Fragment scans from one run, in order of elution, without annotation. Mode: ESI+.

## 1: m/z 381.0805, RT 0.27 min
381.080; 999
379.138; 138
318.155; 12
284.068; 13
274.024; 12
251.983; 16
233.003; 13
221.132; 12
203.043; 13
200.966; 12
183.140; 12
176.092; 15
176.068; 17
173.012; 13
169.033; 13
164.077; 16
159.002; 12
150.058; 14
148.039; 17
147.109; 13
144.104; 12
116.059; 13

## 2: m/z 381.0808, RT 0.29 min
381.081; 999
379.178; 35
379.132; 114
315.067; 14
283.977; 14
264.099; 14
248.059; 17
247.056; 20
221.126; 16
219.031; 23
203.054; 23
176.099; 17
176.073; 51
175.120; 22
173.032; 23
161.014; 20
160.079; 15
153.066; 13
138.046; 15
132.133; 13
117.031; 13
116.069; 54

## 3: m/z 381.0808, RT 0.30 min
381.080; 999
379.139; 50
379.082; 18
295.045; 20
248.995; 15
233.032; 14
220.032; 19
219.022; 30
203.064; 19
201.021; 37
193.043; 21
191.049; 25
189.049; 17
186.049; 19
183.032; 14
176.070; 17
175.120; 21
166.053; 15
158.062; 14
116.071; 143
96.944; 17
85.026; 16

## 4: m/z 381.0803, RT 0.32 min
381.080; 999
379.135; 60
364.974; 14
263.043; 14
257.051; 16
237.029; 16
221.046; 16
219.028; 15
203.051; 37
202.925; 14
184.040; 16
170.059; 20
169.071; 14
168.926; 14
168.071; 22
151.041; 17
150.096; 14
148.059; 15
142.057; 14
133.028; 16
116.071; 151
87.991; 16

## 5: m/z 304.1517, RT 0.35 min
304.150; 999
286.140; 268
285.128; 100
251.122; 114
246.078; 111
243.033; 82
240.132; 89
235.015; 107
230.961; 93
214.111; 86
207.057; 100
197.137; 82
185.088; 146
170.138; 121
168.108; 150
157.095; 121
144.102; 114
138.998; 89
135.068; 93
127.041; 86
115.061; 125
113.020; 111

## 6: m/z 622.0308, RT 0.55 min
622.032; 999
616.212; 55
558.017; 51
539.999; 137
477.996; 77
428.188; 49
395.015; 62
351.032; 49
345.887; 53
334.875; 55
328.956; 71
310.020; 55
276.995; 46
274.937; 62
249.952; 53
246.920; 46
245.937; 55
241.929; 57
207.913; 73
199.036; 106
185.927; 49
129.054; 46

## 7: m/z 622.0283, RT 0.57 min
622.031; 999
545.164; 46
540.011; 189
475.990; 118
410.106; 50
409.076; 48
393.975; 66
331.954; 84
309.953; 50
296.939; 50
282.897; 44
245.938; 103
241.951; 42
221.933; 73
205.988; 44
194.971; 46
160.969; 50
160.012; 53
125.977; 46
119.038; 42
105.036; 64
86.094; 51

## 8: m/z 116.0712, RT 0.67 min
116.070; 999
97.072; 130
88.077; 59

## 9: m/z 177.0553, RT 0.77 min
177.054; 999
171.010; 59
170.073; 74
167.095; 71
159.035; 130
158.976; 77
158.045; 71
155.080; 83
154.944; 83
153.016; 96
149.058; 154
145.029; 382
140.990; 68
136.999; 71
136.931; 96
116.070; 74
115.083; 65
113.966; 65
107.048; 68
106.993; 62
105.031; 145
89.040; 55

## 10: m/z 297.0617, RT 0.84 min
297.064; 141
295.155; 112
271.103; 112
266.968; 93
252.973; 73
251.219; 97
251.100; 112
251.069; 78
228.037; 93
220.018; 83
213.004; 97
193.086; 78
186.023; 107
185.081; 195
166.077; 97
156.051; 122
121.082; 107
120.076; 132
106.034; 93
105.032; 999
105.004; 136
101.066; 117

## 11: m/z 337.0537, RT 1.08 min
337.055; 999
325.059; 21
320.078; 20
318.137; 21
307.096; 21
293.002; 23
291.018; 26
287.041; 20
277.103; 31
263.071; 24
261.996; 24
234.077; 24
231.042; 28
179.058; 28
177.061; 24
155.020; 23
137.024; 27
133.968; 21
127.041; 21
106.039; 27
105.034; 61
85.028; 20

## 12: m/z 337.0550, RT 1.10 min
337.051; 999
320.045; 68
319.138; 43
319.041; 59
317.164; 68
295.079; 56
289.078; 84
263.045; 77
212.974; 40
211.957; 53
208.091; 80
192.981; 56
171.950; 53
167.094; 90
156.054; 93
137.026; 74
135.030; 93
127.040; 74

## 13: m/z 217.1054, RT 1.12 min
217.107; 999
215.055; 40
214.045; 31
206.981; 49
202.979; 27
201.105; 28
190.965; 52
189.041; 31
188.088; 27
187.129; 32
186.030; 28
177.054; 30
174.991; 34
174.961; 27
158.991; 35
157.143; 27
147.046; 40
141.087; 28
120.084; 42
106.035; 72
105.035; 322
98.974; 33

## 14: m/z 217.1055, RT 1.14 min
217.106; 999
207.039; 37
205.030; 26
188.978; 36
177.007; 23
175.041; 28
171.073; 44
166.064; 26
156.080; 35
143.997; 21
137.078; 22
136.927; 23
120.081; 27
105.034; 155
100.991; 30

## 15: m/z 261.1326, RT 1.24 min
261.131; 999
259.136; 95
246.093; 92
242.040; 81
239.032; 99
232.935; 88
215.047; 81
177.055; 154
176.091; 77
155.973; 59
129.051; 81
99.044; 95
86.098; 92

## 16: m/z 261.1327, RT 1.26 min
261.131; 999
248.072; 91
227.056; 91
202.072; 56
199.127; 130
190.967; 70
190.918; 91
185.993; 106
177.055; 98
177.038; 91
149.193; 63
149.050; 74
145.030; 74
136.075; 63
127.041; 106
120.084; 127
98.061; 74
97.063; 98
86.095; 70

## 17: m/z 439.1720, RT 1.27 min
439.170; 999
437.234; 80
437.168; 213
395.186; 54
362.093; 52
359.072; 45
322.115; 45
275.102; 49
259.979; 47
243.003; 44
202.092; 77
191.120; 175
171.033; 58
160.077; 684
153.042; 58
148.080; 181
146.061; 52
140.995; 45
132.046; 58
127.037; 67
117.058; 47
105.034; 54

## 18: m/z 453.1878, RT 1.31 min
453.186; 999
451.211; 61
429.981; 64
409.190; 64
389.049; 64
334.079; 56
322.137; 61
300.147; 64
266.160; 61
264.082; 61
231.058; 112
228.756; 56
202.093; 74
197.082; 74
185.081; 64
177.050; 130
161.077; 69
160.080; 117
149.060; 76
145.102; 58
145.028; 56
89.041; 58

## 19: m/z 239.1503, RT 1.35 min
239.152; 999
221.144; 47
201.047; 105
177.114; 169
176.094; 58
153.097; 54
151.008; 85
148.111; 85
134.086; 132
133.087; 440
132.979; 64
90.066; 102
89.062; 430

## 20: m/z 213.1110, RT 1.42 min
213.111; 999
194.078; 66
186.023; 83
133.071; 49
111.083; 39
108.043; 51

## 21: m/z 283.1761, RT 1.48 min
283.180; 999
281.198; 61
223.074; 64
221.114; 109
205.041; 70
202.102; 70
195.128; 205
183.014; 42
178.058; 58
177.115; 346
177.089; 80
177.055; 70
175.109; 125
171.099; 70
139.119; 112
133.087; 516
133.070; 118
120.043; 77
90.065; 118
89.059; 640
88.026; 77

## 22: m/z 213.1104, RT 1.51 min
213.110; 999
181.023; 34
139.044; 74
101.026; 68
97.066; 40

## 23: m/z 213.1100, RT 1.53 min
213.111; 999
194.043; 43
185.141; 33
184.136; 37
171.029; 48
157.014; 37
154.959; 27
130.051; 33
125.059; 32
99.043; 32

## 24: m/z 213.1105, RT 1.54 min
213.111; 999
211.077; 29
210.113; 30
200.020; 26
192.039; 24
190.985; 26
190.105; 35
177.052; 125
174.995; 23
174.968; 22
167.069; 28
158.996; 68
148.010; 27
147.039; 39
143.003; 37
137.071; 26
127.040; 41
120.083; 21
106.039; 40
105.033; 232
104.055; 25
98.978; 21

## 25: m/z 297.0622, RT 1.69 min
297.059; 180
278.142; 59
245.014; 56
242.134; 53
237.135; 75
222.078; 87
210.114; 68
177.053; 53
142.986; 81
106.038; 168
105.034; 999
103.064; 103

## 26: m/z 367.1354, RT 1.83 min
367.139; 999
365.082; 107
352.118; 78
350.179; 120
348.281; 133
332.108; 91
312.255; 139
305.143; 129
287.105; 107
283.069; 78
265.131; 84
263.123; 498
207.146; 81
207.064; 103
197.111; 91
177.058; 320
175.040; 78
174.056; 81
160.089; 100
147.050; 84
127.037; 94
89.065; 78

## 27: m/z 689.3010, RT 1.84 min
685.298; 116
456.118; 107
309.133; 150
291.130; 137
224.139; 195
223.136; 999
206.124; 211
205.124; 864
204.997; 89
187.108; 147
167.072; 306
161.136; 122
159.115; 247
159.090; 98
149.059; 189
145.065; 131
144.092; 92
140.072; 119
125.069; 150
123.114; 244
117.032; 104
81.066; 107

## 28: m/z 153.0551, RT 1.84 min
153.058; 999
125.059; 197
125.036; 80
124.050; 128
113.962; 77
110.037; 77
93.034; 69

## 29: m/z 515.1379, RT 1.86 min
513.231; 119
513.159; 195
512.165; 96
357.036; 104
353.088; 550
352.183; 79
349.230; 84
305.068; 167
293.064; 231
275.056; 183
263.095; 96
251.032; 96
219.020; 86
217.049; 999
191.073; 109
175.063; 101
167.072; 76
145.052; 147
145.029; 84
129.051; 79
121.104; 129
85.028; 157

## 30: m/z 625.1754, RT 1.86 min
625.173; 623
623.033; 213
622.027; 884
608.169; 208
607.168; 690
589.164; 241
540.012; 241
488.121; 359
487.131; 687
481.121; 208
409.093; 539
385.095; 399
379.071; 255
367.082; 205
355.079; 679
352.089; 278
338.077; 222
337.075; 205
325.071; 331
319.080; 306
304.059; 286
303.051; 999

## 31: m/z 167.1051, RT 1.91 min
167.104; 999
149.119; 211
149.059; 61
125.985; 119
119.078; 100
113.039; 196
111.047; 85
95.048; 81
84.961; 73

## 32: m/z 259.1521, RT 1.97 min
259.151; 999
250.179; 166
230.145; 105
217.074; 108
190.999; 55
121.088; 55
121.030; 68
113.136; 83
110.971; 40

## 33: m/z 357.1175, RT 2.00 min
357.118; 999
339.263; 89
326.052; 74
313.122; 132
310.182; 77
289.054; 70
283.081; 61
273.067; 74
266.077; 86
232.051; 135
228.135; 70
228.072; 67
215.003; 55
209.081; 52
207.066; 64
205.107; 86
167.064; 64
153.054; 113
147.099; 77
147.043; 58
144.980; 67
141.021; 64

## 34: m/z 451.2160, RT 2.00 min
451.217; 999
449.237; 77
449.103; 117
431.086; 99
411.253; 79
393.221; 69
383.066; 79
353.000; 59
345.125; 65
339.088; 121
330.072; 165
329.062; 246
311.149; 63
299.050; 81
243.075; 63
189.161; 65
189.126; 61
167.108; 87
163.039; 121
145.024; 65
121.100; 103
95.051; 65

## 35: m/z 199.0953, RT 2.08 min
199.096; 999
195.972; 104
181.113; 94
181.088; 141
176.973; 269
174.071; 170
163.130; 269
139.999; 75
132.976; 85
128.032; 104
123.081; 94
107.084; 132
105.070; 104
97.054; 122
83.052; 99
79.053; 122

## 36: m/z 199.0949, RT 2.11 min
199.094; 999
188.998; 60
181.126; 139
171.075; 85
169.122; 124
163.113; 81
158.996; 42
157.980; 81
155.974; 81
147.078; 85
137.129; 39
123.084; 72
122.105; 69
121.100; 60
117.936; 54
107.087; 148
105.072; 87
91.056; 78

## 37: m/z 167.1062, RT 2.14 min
167.105; 999
154.014; 86
153.015; 106
151.076; 79
150.991; 86
150.086; 103
145.078; 100
145.048; 96
144.013; 79
143.993; 76
142.063; 72
139.035; 130
135.011; 86
120.980; 76
119.081; 96
113.046; 106
107.099; 76
93.073; 69
85.065; 89
84.964; 82
83.088; 76
79.052; 100

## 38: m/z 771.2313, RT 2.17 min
771.229; 513
754.235; 211
753.227; 171
607.160; 188
505.128; 181
463.124; 289
445.113; 444
431.136; 183
427.106; 467
409.096; 354
397.094; 289
379.077; 275
367.082; 494
344.083; 232
343.082; 904
339.090; 316
325.068; 220
313.071; 999
303.086; 508
303.052; 304
301.071; 187
177.056; 178

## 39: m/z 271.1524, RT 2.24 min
271.154; 999
247.091; 18
231.080; 12
230.077; 12
229.074; 18
219.091; 12
215.046; 14
198.073; 16
181.063; 30
165.068; 23
156.974; 26
155.035; 17
84.958; 20

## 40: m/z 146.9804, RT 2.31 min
146.980; 428
133.955; 52
128.113; 109
124.969; 83
123.965; 999
119.088; 109
110.106; 188

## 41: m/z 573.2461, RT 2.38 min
573.243; 999
571.316; 33
570.318; 250
569.323; 29
367.137; 28
366.126; 87
352.123; 21
351.120; 20
304.144; 16
233.026; 23
209.072; 25
208.073; 32
207.065; 152
205.133; 21
197.102; 18
175.040; 29
173.056; 19
161.080; 20
160.078; 85
147.045; 33
146.060; 43
137.055; 19

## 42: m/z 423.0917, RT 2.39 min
423.087; 725
421.251; 81
421.176; 101
339.964; 61
332.989; 66
310.050; 71
307.076; 71
299.057; 84
267.780; 84
251.126; 76
250.087; 76
207.128; 66
196.061; 58
190.085; 76
177.075; 68
176.071; 999
169.059; 76
163.040; 66
159.135; 58
131.133; 63
111.042; 94
83.086; 61

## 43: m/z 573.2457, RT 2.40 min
573.246; 999
571.329; 88
571.239; 75
570.382; 69
570.329; 508
433.118; 64
366.138; 146
297.065; 60
263.036; 62
253.144; 62
219.068; 84
208.072; 60
207.067; 214
195.058; 71
193.055; 64
191.109; 109
186.056; 71
175.037; 133
161.078; 77
160.077; 103
149.101; 81
146.056; 103

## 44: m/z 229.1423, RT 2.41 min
229.143; 999
212.970; 96
195.984; 135
195.108; 57
188.963; 39
186.951; 106
168.065; 124
163.080; 96
154.077; 347
149.045; 85
97.012; 74
91.055; 92

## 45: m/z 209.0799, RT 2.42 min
209.079; 999
191.111; 92
191.047; 44
169.064; 103
168.058; 88
167.058; 199
152.021; 88
150.099; 64
150.043; 84
149.105; 96
149.047; 684
129.073; 119
117.089; 147
74.994; 84

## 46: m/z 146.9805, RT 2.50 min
146.979; 435
133.955; 272
133.016; 126
128.113; 40
128.065; 86
125.014; 86
123.965; 999
102.054; 103

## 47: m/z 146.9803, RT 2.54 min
146.980; 338
134.964; 102
133.957; 129
130.020; 115
123.965; 999
123.938; 120
121.064; 142
115.859; 53
113.964; 146
110.103; 120

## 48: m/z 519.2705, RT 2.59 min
519.271; 999
471.183; 55
373.153; 57
362.092; 101
361.100; 90
342.209; 53
235.066; 55
212.073; 57
207.066; 124
207.041; 67
202.089; 57
201.062; 53
192.100; 57
191.120; 208
190.099; 71
178.088; 92
161.060; 59
160.076; 526
148.077; 93
146.061; 59
121.095; 103
115.080; 90

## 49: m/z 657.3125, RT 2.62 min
509.131; 90
348.083; 136
347.078; 999
332.053; 175
301.037; 37
289.035; 49
285.172; 25
265.069; 21
225.150; 121
219.025; 23
207.139; 79
189.133; 56
177.055; 26
169.089; 123
152.082; 32
151.075; 53
147.081; 34
121.104; 21
121.075; 30
105.071; 23
93.067; 40
85.028; 41

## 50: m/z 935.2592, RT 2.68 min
685.170; 140
668.159; 140
667.156; 441
630.665; 250
630.172; 227
626.187; 124
611.187; 170
503.090; 127
465.137; 434
431.132; 147
378.064; 130
347.082; 154
344.026; 127
342.040; 261
341.040; 234
319.197; 127
317.059; 174
305.090; 164
303.090; 999
177.055; 120
177.006; 120
153.019; 217

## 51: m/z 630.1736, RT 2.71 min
630.175; 219
611.200; 86
504.084; 57
477.102; 55
476.115; 320
466.142; 63
465.141; 297
450.168; 65
449.146; 181
447.131; 61
431.138; 58
377.056; 93
331.098; 109
304.090; 94
303.087; 999
301.072; 105
290.994; 65
263.056; 109
179.038; 57
158.998; 55
153.019; 104
147.067; 100

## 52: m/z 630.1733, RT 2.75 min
630.173; 267
611.209; 58
476.115; 190
465.139; 97
463.137; 51
449.146; 120
431.129; 88
395.073; 52
377.061; 72
359.051; 48
345.092; 59
341.036; 49
331.104; 183
325.073; 56
304.092; 104
303.090; 999
301.073; 100
177.057; 171
153.021; 214
147.065; 88
129.052; 95
85.029; 66

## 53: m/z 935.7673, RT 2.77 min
668.165; 139
667.157; 468
630.675; 151
630.173; 240
611.177; 97
503.083; 103
476.118; 252
466.151; 141
465.147; 119
449.140; 143
431.136; 141
395.063; 115
377.048; 208
359.047; 121
345.102; 143
304.090; 325
303.088; 999
301.071; 139
177.060; 97
153.016; 184
145.053; 107
85.027; 165

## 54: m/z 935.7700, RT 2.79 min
686.173; 150
667.152; 614
665.115; 170
630.675; 276
630.172; 358
610.190; 188
609.180; 143
511.194; 133
503.081; 211
465.136; 188
464.126; 136
463.128; 143
377.055; 136
359.042; 549
305.084; 133
304.099; 147
303.087; 764
301.071; 999
286.047; 348
177.057; 341
129.060; 153
85.030; 201

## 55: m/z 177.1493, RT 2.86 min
166.094; 100
162.035; 67
156.056; 64
149.062; 106
149.036; 79
146.095; 55
146.031; 170
145.126; 42
145.031; 999
145.000; 76
134.095; 79
118.035; 94
117.089; 146
117.035; 431
101.095; 115
99.081; 73

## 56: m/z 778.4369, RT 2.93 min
778.436; 999
775.155; 45
773.343; 43
761.415; 83
709.234; 41
399.126; 34
391.217; 39
334.199; 57
334.165; 51
326.172; 40
253.069; 32
247.110; 35
245.142; 36
237.137; 43
233.185; 34
212.144; 35
192.129; 32
178.050; 34
176.122; 40
159.096; 34
153.024; 42
117.037; 42

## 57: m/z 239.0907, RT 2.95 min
239.089; 999
228.195; 27
222.108; 37
220.999; 24
207.105; 32
207.092; 23
194.814; 22
187.094; 27
186.012; 39
185.030; 54
184.164; 34
163.110; 29
163.058; 26
160.008; 25
156.976; 27
156.145; 22
155.035; 22
148.079; 27
145.031; 24
124.082; 41
121.067; 25
87.044; 24

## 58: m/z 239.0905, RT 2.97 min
239.093; 999
221.169; 104
217.083; 88
198.010; 57
121.095; 76
109.094; 85
87.082; 95
75.045; 66

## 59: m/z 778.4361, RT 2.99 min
778.437; 999
762.423; 61
761.414; 46
750.433; 71
690.382; 43
565.318; 30
536.302; 25
480.278; 30
480.233; 53
357.197; 34
345.072; 26
339.180; 34
334.201; 27
317.061; 40
309.191; 41
306.197; 27
224.150; 27
197.102; 26
185.091; 24
153.021; 27
144.078; 27
133.077; 48

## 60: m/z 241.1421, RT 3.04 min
241.142; 999
223.132; 14
206.134; 23
180.008; 16
148.053; 30

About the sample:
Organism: Citrus sinensis
Acquired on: maXis 4G
Extract: ethanol
Strain: Valencia orange
Material: leaf
Project: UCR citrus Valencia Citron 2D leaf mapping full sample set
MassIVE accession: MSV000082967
